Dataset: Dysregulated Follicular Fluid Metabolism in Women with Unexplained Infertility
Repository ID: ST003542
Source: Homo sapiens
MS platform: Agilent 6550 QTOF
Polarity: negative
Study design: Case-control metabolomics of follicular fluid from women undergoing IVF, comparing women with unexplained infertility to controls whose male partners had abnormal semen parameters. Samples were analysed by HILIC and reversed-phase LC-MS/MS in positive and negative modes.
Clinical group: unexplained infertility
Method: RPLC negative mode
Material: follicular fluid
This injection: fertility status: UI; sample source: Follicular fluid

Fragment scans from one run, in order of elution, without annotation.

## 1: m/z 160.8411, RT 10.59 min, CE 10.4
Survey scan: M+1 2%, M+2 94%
130.0415|12.5
142.9852|23.6
144.0027|6.6
160.8419|100.0

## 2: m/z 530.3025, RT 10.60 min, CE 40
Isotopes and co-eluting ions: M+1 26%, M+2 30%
168.0427|4.6
224.0690|7.2
255.2316|100.0
256.2354|15.7

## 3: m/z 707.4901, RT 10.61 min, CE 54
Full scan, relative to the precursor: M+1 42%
168.0424|100.0
169.0454|4.4
659.5134|4.1

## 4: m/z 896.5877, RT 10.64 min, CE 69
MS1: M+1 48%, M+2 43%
101.0246|100.0
108.9928|31.1
113.0250|93.0
115.0295|44.1
161.0467|43.2
237.2250|61.0
255.2226|28.3
280.2674|69.6
290.9846|34.4
326.9518|34.8

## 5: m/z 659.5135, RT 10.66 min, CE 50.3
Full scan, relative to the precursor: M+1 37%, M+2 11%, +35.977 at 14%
140.0108|16.5
168.0424|100.0
169.0449|9.1

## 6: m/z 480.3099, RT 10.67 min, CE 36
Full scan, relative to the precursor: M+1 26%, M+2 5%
139.0405|4.3
168.0417|4.4
224.0699|10.1
255.2315|100.0
256.2354|19.0
272.9887|5.1

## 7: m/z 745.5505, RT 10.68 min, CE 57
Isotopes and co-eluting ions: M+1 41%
168.0424|100.0
169.0456|5.0

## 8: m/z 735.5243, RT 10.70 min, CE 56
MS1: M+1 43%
168.0429|100.0
169.0461|5.1

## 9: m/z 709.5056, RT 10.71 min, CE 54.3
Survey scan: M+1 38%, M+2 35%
168.0423|100.0

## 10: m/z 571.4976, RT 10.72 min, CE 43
113.0247|19.7
228.9832|39.1
272.2374|19.5
277.2168|40.5
280.0129|24.6
280.2336|19.4
295.2265|100.0
297.2408|35.4
473.4598|20.6
537.4764|21.3

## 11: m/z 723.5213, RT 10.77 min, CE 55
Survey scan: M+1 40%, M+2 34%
168.0431|100.0
169.0441|6.2

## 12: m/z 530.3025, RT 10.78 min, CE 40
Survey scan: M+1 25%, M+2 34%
224.0680|8.5
255.2311|100.0
256.2352|22.5

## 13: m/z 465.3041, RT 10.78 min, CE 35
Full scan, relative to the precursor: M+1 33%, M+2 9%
142.9932|10.1
170.9876|10.4
171.0043|14.6
205.0036|11.9
218.9839|14.0
228.9859|12.0
318.9553|17.3
388.9784|10.2
426.9765|11.2
465.3050|100.0

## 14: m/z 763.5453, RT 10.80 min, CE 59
168.0424|100.0
227.2016|7.9
255.2320|6.0
256.2370|4.1
279.2328|20.3
280.2342|5.2
281.2470|6.7

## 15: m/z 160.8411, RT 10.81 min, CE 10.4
100.8659|4.1
115.0404|21.5
118.0301|100.0
160.8395|73.6

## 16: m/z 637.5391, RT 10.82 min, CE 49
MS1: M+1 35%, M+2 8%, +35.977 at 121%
340.0255|13.3
365.3354|21.6
519.4765|14.1
519.5067|13.3
545.4940|100.0
546.4940|70.4
547.4939|14.7
563.4553|18.7
563.5050|55.1
564.5084|41.4

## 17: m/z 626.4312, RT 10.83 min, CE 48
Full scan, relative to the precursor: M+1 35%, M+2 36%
165.0893|41.2
168.0413|100.0
318.9965|26.2
340.9878|22.6
487.3363|64.9
487.3586|67.9
489.3731|32.9
576.4384|90.2
577.4399|53.9
578.4332|22.2

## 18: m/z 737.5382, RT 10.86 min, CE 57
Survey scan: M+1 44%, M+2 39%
168.0430|100.0
169.0458|4.2

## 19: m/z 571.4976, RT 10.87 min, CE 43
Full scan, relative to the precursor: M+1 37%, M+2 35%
112.9815|100.0
272.9832|50.6
276.0351|49.9
295.2265|47.5
312.9891|61.4
344.9999|76.8
367.0045|54.7
387.9742|43.9
390.0433|50.5
519.4799|61.5

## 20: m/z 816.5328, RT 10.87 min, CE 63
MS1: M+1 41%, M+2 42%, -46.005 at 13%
168.0422|12.6
224.0686|7.5
255.2321|42.6
256.2369|10.2
259.2406|5.3
279.2323|100.0
280.2358|16.2
281.2437|9.6
303.2329|29.2
304.2336|6.9

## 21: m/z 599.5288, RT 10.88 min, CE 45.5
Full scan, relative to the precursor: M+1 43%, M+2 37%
179.9957|76.4
236.7345|100.0
291.0262|96.8
327.2240|96.3
391.9815|69.1
406.9685|71.6
454.9554|77.1
545.4915|93.0
550.4192|80.9
564.5034|75.2

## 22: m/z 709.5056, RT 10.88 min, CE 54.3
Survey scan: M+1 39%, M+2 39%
168.0421|100.0
169.0454|6.3
659.5159|4.2

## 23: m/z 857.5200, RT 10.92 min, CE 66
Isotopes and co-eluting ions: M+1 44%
152.9946|46.0
223.0015|17.0
241.0105|65.7
255.2312|100.0
256.2346|17.5
279.2325|43.7
280.2359|12.1
281.2483|41.7
283.2652|12.8
303.2319|35.1

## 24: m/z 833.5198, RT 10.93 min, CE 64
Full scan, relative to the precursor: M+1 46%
152.9948|33.4
223.0006|10.8
241.0121|46.1
253.2155|8.6
255.2320|100.0
256.2358|15.4
259.0212|5.9
279.2317|73.7
280.2351|14.7
281.2455|38.1

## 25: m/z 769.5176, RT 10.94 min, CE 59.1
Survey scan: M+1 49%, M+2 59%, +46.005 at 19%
115.0756|21.8
140.0101|16.1
152.9938|17.0
168.0419|29.5
255.2064|14.7
255.2348|37.9
279.2318|100.0
281.2426|29.4
282.2510|27.2
307.2554|14.6

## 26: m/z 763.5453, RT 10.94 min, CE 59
140.0115|6.6
152.9951|5.9
168.0426|100.0
169.0454|4.9
253.2144|6.2
255.2311|16.1
279.2321|16.6
281.2452|7.6
283.2625|9.3
303.2323|7.3

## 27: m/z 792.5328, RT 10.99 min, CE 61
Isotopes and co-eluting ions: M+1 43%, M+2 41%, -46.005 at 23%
168.0428|6.0
224.0696|4.2
255.2323|37.3
256.2375|5.6
279.2328|100.0
280.2350|18.6
281.2465|8.1

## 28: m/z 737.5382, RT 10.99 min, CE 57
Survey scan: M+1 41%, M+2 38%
168.0424|100.0
169.0451|5.7

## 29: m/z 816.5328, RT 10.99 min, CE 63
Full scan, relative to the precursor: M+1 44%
168.0414|18.3
224.0681|10.4
255.2326|100.0
256.2358|12.4
279.2320|85.0
280.2362|11.3
281.2454|13.7
303.2326|44.1
304.2341|10.0
305.2473|11.0

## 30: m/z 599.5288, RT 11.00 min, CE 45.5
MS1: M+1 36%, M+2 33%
111.0056|47.6
124.9868|77.6
168.0434|73.1
192.9893|60.2
318.9672|33.4
332.9919|59.6
341.9791|100.0
424.2523|50.0
482.9868|78.2
530.9709|63.0

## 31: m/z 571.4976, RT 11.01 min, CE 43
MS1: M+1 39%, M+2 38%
143.0804|75.6
277.2187|84.8
283.2621|53.8
293.0022|83.3
294.9786|79.9
297.2424|60.2
312.9736|100.0
343.9881|53.8
368.9828|55.9
408.9937|56.5

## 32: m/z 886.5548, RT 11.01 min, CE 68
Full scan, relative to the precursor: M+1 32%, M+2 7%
152.9948|53.3
222.9991|10.7
241.0101|83.1
242.0110|8.1
243.0191|9.0
283.2635|100.0
284.2647|55.0
285.2686|9.5
303.2319|30.5
304.2375|19.5

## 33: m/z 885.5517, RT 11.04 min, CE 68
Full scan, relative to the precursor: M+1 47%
152.9943|32.7
223.0015|7.5
241.0117|50.2
259.2437|6.6
283.2641|100.0
284.2666|19.8
303.2325|30.4
304.2370|10.5
315.0481|6.8

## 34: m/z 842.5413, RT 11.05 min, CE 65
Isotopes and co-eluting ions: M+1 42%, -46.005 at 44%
168.0406|39.7
255.2318|100.0
256.2347|31.4
279.2328|33.7
281.2469|57.6
282.2506|24.9
283.2636|42.4
303.2328|39.9
304.2351|22.6
329.2490|22.1

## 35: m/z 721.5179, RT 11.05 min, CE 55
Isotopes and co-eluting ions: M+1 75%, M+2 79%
116.0770|10.4
140.0103|26.3
168.0415|100.0
196.0371|25.5
239.2368|26.1
254.9518|12.2
255.2343|23.1
279.2296|43.4
303.2342|37.5
412.9881|10.6

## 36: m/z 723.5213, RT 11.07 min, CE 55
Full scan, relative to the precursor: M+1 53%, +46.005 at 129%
111.0790|6.6
134.9858|7.2
140.0123|14.0
168.0429|30.3
169.0444|5.0
196.0367|16.9
267.2611|9.2
279.2309|100.0
280.2350|13.5
281.2465|21.8

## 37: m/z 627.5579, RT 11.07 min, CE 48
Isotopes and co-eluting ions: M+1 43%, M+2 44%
165.0899|79.4
228.9912|100.0
290.9586|69.6
314.9867|81.8
325.0002|75.1
364.9463|76.0
383.9812|74.7
489.0209|75.4
489.9525|66.6
578.4453|87.3

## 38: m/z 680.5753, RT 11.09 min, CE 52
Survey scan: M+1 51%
116.9944|36.2
125.0983|66.8
154.9897|100.0
282.9892|41.6
327.0020|37.8
339.0143|29.8
407.9756|57.7
411.3493|32.8
466.9707|44.8
516.9988|29.3

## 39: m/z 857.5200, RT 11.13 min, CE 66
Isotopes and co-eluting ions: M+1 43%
152.9942|34.8
222.9994|13.3
241.0104|68.9
255.2325|90.2
256.2342|9.4
279.2314|100.0
281.2483|63.0
283.2634|43.3
303.2325|21.8
305.2420|9.6

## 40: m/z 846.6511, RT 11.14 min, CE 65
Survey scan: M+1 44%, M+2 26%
168.0420|100.0
205.1955|31.5
224.0674|24.2
255.2337|50.7
269.2444|28.1
279.2328|64.2
280.2360|22.2
281.2410|38.8
283.2613|96.4
305.2395|28.7

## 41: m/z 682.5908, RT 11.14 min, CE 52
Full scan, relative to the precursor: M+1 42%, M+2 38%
118.9771|91.2
139.0746|61.2
147.0057|83.3
240.9844|92.2
242.9726|100.0
292.9640|74.9
294.0454|68.4
397.0339|72.8
481.0069|95.9
484.9937|63.3

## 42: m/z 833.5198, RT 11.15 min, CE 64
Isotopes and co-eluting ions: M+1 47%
152.9942|47.8
223.0011|11.7
241.0099|65.8
255.2316|100.0
256.2336|18.0
279.2310|51.0
280.2362|12.8
281.2472|90.5
282.2528|20.3
283.2638|14.0

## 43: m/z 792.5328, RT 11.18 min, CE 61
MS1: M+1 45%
168.0425|13.2
255.2318|47.5
256.2350|8.7
279.2326|100.0
280.2360|17.1
281.2477|34.4
282.2512|4.0

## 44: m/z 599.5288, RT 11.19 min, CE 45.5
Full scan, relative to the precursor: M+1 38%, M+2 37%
222.9534|41.9
245.7613|100.0
249.1846|46.4
305.9315|57.1
323.0284|58.4
337.9907|42.2
375.0204|50.7
377.9849|52.0
391.9850|51.4
450.9008|49.1

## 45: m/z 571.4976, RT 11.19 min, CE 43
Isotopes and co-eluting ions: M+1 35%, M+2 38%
150.0312|60.3
193.0085|96.7
249.9991|82.3
265.0960|100.0
267.2661|56.1
302.9847|72.0
417.0337|89.3
433.9900|74.5
450.9893|59.0
531.5248|88.7

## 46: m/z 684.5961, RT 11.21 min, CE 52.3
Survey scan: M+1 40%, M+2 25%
168.0417|100.0
197.9918|6.8
204.9859|6.9
283.9889|7.0
290.9605|7.2
308.9783|6.8
364.9755|6.9
375.0374|6.7
420.9705|10.9
440.9926|10.0

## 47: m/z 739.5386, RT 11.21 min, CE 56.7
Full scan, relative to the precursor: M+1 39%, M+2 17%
140.0114|4.2
152.9956|6.3
168.0417|60.0
169.0460|7.5
224.0673|4.4
255.2306|36.4
256.2366|4.2
279.2325|100.0
280.2308|6.3
281.2468|6.0

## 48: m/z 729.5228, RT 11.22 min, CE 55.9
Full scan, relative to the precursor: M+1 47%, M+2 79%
107.0866|46.4
152.9969|82.2
255.2307|52.8
278.9700|37.6
279.2264|44.6
281.2413|100.0
282.2512|49.8
310.2828|30.5
400.9221|32.2
703.6958|38.5

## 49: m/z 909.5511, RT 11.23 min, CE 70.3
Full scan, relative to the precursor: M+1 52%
152.9942|37.9
222.9976|10.7
241.0108|65.2
259.0214|7.5
267.0090|12.1
283.2641|100.0
284.2646|16.2
303.2298|7.6
309.2796|9.7
329.2475|15.1

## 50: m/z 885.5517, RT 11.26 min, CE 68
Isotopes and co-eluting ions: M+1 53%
152.9946|33.7
223.0005|5.9
241.0110|40.2
259.0226|7.8
259.2426|8.2
283.2634|100.0
284.2670|26.2
303.2306|24.0
304.2361|7.5
305.2438|12.0

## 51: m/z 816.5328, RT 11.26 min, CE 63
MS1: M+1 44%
168.0425|36.5
224.0652|6.6
255.2322|62.4
256.2332|11.6
279.2318|100.0
281.2469|28.5
283.2624|13.9
303.2325|24.7
304.2382|6.8
305.2465|47.3

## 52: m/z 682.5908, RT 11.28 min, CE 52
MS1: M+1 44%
132.9812|51.8
183.1347|55.6
184.9834|100.0
316.0082|74.0
356.9857|52.4
357.9955|56.4
366.9857|50.7
377.0009|55.1
392.3853|74.5
395.9886|74.7

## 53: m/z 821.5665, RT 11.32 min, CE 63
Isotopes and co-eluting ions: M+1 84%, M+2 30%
168.0420|24.3
224.0677|9.8
255.2305|4.0
279.2326|100.0
280.2361|51.5
281.2443|26.6
282.2493|12.3
283.2634|42.3
284.2672|15.5
307.2635|6.2

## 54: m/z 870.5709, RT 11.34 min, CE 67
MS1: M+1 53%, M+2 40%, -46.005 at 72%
168.0415|38.2
224.0673|21.4
279.2325|20.9
281.2487|17.8
283.2622|100.0
284.2640|44.9
303.2341|39.7
309.2755|21.8
329.2464|29.3
331.2623|22.2

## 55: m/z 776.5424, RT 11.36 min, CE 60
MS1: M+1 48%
168.0419|34.8
239.2382|6.4
255.2310|26.6
279.2313|100.0
280.2330|19.3
281.2474|61.0
282.2506|9.0
303.2323|6.6

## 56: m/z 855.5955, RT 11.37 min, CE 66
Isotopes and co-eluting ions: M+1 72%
152.9942|19.5
168.0421|100.0
241.0108|25.1
255.2312|44.3
279.2310|25.2
281.2460|31.2
283.2636|27.1
284.2673|14.8
303.2334|28.6
305.2497|25.0

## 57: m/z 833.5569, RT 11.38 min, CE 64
152.9946|44.6
168.0422|94.6
241.0122|49.9
253.2166|12.2
255.2321|100.0
256.2354|16.6
279.2326|50.1
281.2472|96.8
282.2511|14.2
283.2645|20.3

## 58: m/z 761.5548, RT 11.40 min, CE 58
168.0420|100.0
215.0444|5.3
255.2066|5.6
255.2300|19.2
281.2488|5.7
283.2623|5.3
436.9912|4.9
442.9587|4.5
514.9741|5.7

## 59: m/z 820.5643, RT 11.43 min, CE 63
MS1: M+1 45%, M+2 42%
168.0423|25.2
169.0455|4.2
224.0693|4.1
255.2300|8.6
279.2321|100.0
280.2358|21.2
281.2462|25.0
283.2632|39.7
284.2671|9.3
307.2613|5.2

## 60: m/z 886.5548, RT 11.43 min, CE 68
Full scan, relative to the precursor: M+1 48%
152.9947|47.5
241.0102|59.6
242.0174|9.7
259.0230|12.0
283.2634|100.0
284.2432|10.2
284.2679|44.0
303.2315|16.3
304.2312|16.3
305.2457|40.9

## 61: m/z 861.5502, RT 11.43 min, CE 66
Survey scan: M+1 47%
152.9946|24.3
168.0436|7.8
222.9995|10.0
241.0093|45.0
279.2319|56.4
280.2324|10.4
281.2484|80.1
282.2516|13.6
283.2620|100.0
284.2654|15.2

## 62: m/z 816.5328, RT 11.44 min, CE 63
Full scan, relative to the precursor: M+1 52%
168.0425|85.0
224.0679|8.9
255.2323|48.8
256.2347|6.2
279.2319|100.0
281.2475|24.4
283.2635|35.1
303.2333|11.8
305.2477|33.3
306.2509|6.9

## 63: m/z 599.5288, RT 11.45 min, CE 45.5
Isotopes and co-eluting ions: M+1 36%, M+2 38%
255.2293|76.1
261.1285|79.2
290.9879|93.3
302.9893|100.0
310.9461|91.6
323.9743|71.1
337.1360|75.4
340.9806|91.7
391.0273|72.9
396.9815|77.0

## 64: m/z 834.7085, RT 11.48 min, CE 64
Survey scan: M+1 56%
148.8185|8.7
168.0418|100.0
223.0007|12.2
241.0093|16.4
255.2301|14.5
256.2366|8.4
279.2315|27.2
280.2358|14.9
281.2468|40.3
283.2666|27.9

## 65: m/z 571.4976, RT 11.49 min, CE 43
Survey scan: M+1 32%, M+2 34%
130.9880|86.2
204.9676|75.4
232.0188|74.3
282.9800|80.6
326.9893|77.7
331.9841|100.0
340.9756|75.2
352.9873|80.2
365.8661|96.6
386.9685|93.1

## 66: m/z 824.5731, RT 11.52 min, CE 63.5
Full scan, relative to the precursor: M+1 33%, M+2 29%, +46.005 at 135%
168.0421|54.6
255.2309|23.7
279.2326|37.3
280.2351|19.8
281.2469|100.0
282.2508|29.2
283.2622|54.9
284.2661|20.1
303.2224|8.3
310.2827|9.2

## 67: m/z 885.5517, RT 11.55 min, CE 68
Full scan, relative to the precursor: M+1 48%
152.9936|16.6
241.0101|60.2
242.0101|9.2
259.0206|6.1
283.2626|100.0
284.2669|20.4
297.0376|9.0
303.2328|27.1
304.2367|8.9
305.2485|11.3

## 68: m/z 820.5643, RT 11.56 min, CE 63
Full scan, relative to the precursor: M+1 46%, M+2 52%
168.0419|63.3
224.0685|6.5
255.2320|6.7
279.2323|100.0
280.2357|20.7
281.2466|28.0
282.2502|6.4
283.2625|50.8
284.2642|8.6
307.2625|5.0

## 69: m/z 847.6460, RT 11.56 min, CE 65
168.0423|100.0
283.2617|5.4
305.2450|5.2

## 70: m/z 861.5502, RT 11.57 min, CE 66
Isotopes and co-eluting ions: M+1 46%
152.9923|36.0
168.0436|26.6
223.0009|21.8
241.0118|84.4
279.1949|8.4
279.2320|52.6
280.2345|17.0
281.2465|76.8
283.2622|100.0
284.2665|22.1

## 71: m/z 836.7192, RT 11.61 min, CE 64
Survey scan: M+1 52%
152.8868|12.8
152.9952|24.9
168.0417|100.0
212.9714|13.6
241.0081|24.5
256.2369|22.0
262.9742|11.9
279.2322|30.3
282.2481|12.1
283.2410|10.8

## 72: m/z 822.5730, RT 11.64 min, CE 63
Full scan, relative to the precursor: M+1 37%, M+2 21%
168.0420|87.8
169.0457|12.9
224.0679|12.2
279.2325|67.4
280.2343|24.7
281.2483|100.0
282.2480|24.5
283.2629|87.1
284.2637|10.1
309.2755|17.3

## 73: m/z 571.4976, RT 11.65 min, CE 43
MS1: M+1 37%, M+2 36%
168.9972|43.9
216.9887|100.0
261.0695|65.7
284.0117|46.5
338.9934|44.2
363.9502|44.0
390.9996|62.3
405.1687|46.7
418.9117|46.9
432.9914|42.9

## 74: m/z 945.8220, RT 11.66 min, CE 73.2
146.9802|83.0
259.0141|79.9
282.9712|90.4
283.0015|97.9
283.2681|89.3
298.9883|85.9
452.9963|100.0
495.9373|89.9
505.0005|92.8
541.9890|83.2

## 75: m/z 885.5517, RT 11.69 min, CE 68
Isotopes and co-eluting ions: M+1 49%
152.9952|20.4
223.0008|4.9
241.0103|38.4
259.0257|7.3
279.2323|7.0
283.2629|100.0
284.2667|22.6
303.2325|30.4
304.2318|5.9
305.2453|11.1

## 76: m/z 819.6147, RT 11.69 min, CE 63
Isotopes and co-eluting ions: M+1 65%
168.0422|100.0
279.2318|52.2
280.2329|8.0
281.2466|17.3
283.2633|31.2

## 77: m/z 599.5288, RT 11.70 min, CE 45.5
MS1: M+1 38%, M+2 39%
201.0782|65.0
204.9837|54.3
213.9983|93.8
221.1214|72.0
264.9904|90.3
297.9878|56.4
316.9782|100.0
318.9148|99.7
449.9695|52.8
492.9940|70.8

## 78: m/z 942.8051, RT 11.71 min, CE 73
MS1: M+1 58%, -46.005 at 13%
144.8655|47.9
193.9927|42.2
238.9904|100.0
282.9794|80.7
283.2561|62.3
312.3723|42.7
352.9528|44.8
421.9927|43.9
434.9874|63.7
459.9440|47.4

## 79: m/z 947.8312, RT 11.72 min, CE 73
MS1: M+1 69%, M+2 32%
138.9208|100.0
245.9767|76.7
267.0002|72.1
283.2612|61.5
298.9922|62.2
425.9896|72.9
454.9775|76.4
473.4839|67.2
503.9835|88.5
536.9894|67.1

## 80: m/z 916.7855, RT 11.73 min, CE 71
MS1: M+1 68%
102.9546|79.3
108.8973|53.0
152.9948|72.7
240.9698|48.9
266.9912|63.5
281.2473|57.0
283.2623|100.0
337.3100|46.2
395.9886|48.1
450.9763|47.9

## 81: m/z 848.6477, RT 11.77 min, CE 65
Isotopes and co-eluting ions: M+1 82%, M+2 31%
168.0419|100.0
169.0447|9.9

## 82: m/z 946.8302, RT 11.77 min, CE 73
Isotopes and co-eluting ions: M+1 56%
198.9980|71.5
228.9886|93.6
279.2313|68.6
281.2496|84.9
316.9809|89.3
338.9799|81.7
399.9768|66.4
433.9830|67.2
489.0121|64.4
629.5552|100.0

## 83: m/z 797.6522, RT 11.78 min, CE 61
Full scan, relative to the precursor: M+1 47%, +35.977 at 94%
168.0424|100.0
169.0429|5.7
255.2305|4.7
283.2626|4.9

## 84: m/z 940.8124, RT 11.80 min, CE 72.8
128.8904|100.0
130.8877|51.1
216.2662|25.1
242.9846|47.7
285.0002|35.0
290.9838|24.6
330.9849|24.2
340.9804|24.6
422.9848|26.1
452.9922|25.2

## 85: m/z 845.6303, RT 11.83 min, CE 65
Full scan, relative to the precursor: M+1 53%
168.0424|100.0

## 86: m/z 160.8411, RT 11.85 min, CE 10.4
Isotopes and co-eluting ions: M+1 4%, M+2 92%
114.9959|21.0
116.9944|13.3
118.0306|25.0
122.9976|20.2
130.9140|4.8
137.0192|10.3
140.9930|18.0
141.0147|9.4
145.8890|9.5
160.8403|100.0

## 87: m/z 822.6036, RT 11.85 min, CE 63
168.0424|100.0
169.0441|11.6
279.2289|8.1
281.2470|33.3
282.2526|7.2
283.2636|21.7
284.2634|5.8

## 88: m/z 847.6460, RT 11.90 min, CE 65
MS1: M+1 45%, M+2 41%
168.0422|100.0

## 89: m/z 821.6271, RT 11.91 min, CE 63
168.0425|100.0
279.2297|5.9
281.2464|10.7
283.2621|8.1

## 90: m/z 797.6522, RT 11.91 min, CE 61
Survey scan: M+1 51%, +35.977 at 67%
168.0421|100.0
169.0484|4.6
255.2286|4.7

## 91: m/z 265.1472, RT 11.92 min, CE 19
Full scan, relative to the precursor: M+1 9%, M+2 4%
116.9967|19.6
147.0099|17.7
178.9926|20.7
184.9810|11.9
185.0001|12.4
216.9870|39.6
228.9882|10.8
229.0042|11.9
244.9841|25.1
265.1472|100.0

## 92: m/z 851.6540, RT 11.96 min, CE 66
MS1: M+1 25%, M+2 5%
168.0423|100.0
169.0444|16.1
255.2324|6.9
309.2774|4.0
337.2893|5.4
424.9801|4.7
512.9769|4.3

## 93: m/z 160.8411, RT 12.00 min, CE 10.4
160.8424|100.0

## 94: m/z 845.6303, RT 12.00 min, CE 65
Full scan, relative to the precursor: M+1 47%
168.0424|100.0

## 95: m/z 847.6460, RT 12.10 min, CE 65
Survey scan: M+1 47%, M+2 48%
168.0424|100.0
169.0454|4.9

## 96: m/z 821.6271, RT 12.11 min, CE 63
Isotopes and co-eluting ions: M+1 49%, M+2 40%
168.0424|100.0

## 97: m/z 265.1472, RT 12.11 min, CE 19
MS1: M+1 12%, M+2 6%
116.9944|21.2
121.0288|15.1
147.0072|19.8
154.9892|12.9
177.0039|11.5
198.9989|14.6
216.9884|26.4
221.0832|13.5
248.9965|16.1
265.1470|100.0

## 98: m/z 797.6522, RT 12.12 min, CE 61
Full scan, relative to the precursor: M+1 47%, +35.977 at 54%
168.0417|100.0

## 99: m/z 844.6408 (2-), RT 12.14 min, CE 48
168.0423|100.0
795.6375|9.9
796.6406|5.0
797.6546|71.9

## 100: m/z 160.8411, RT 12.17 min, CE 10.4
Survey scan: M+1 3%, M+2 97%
118.0285|87.6
160.8392|100.0
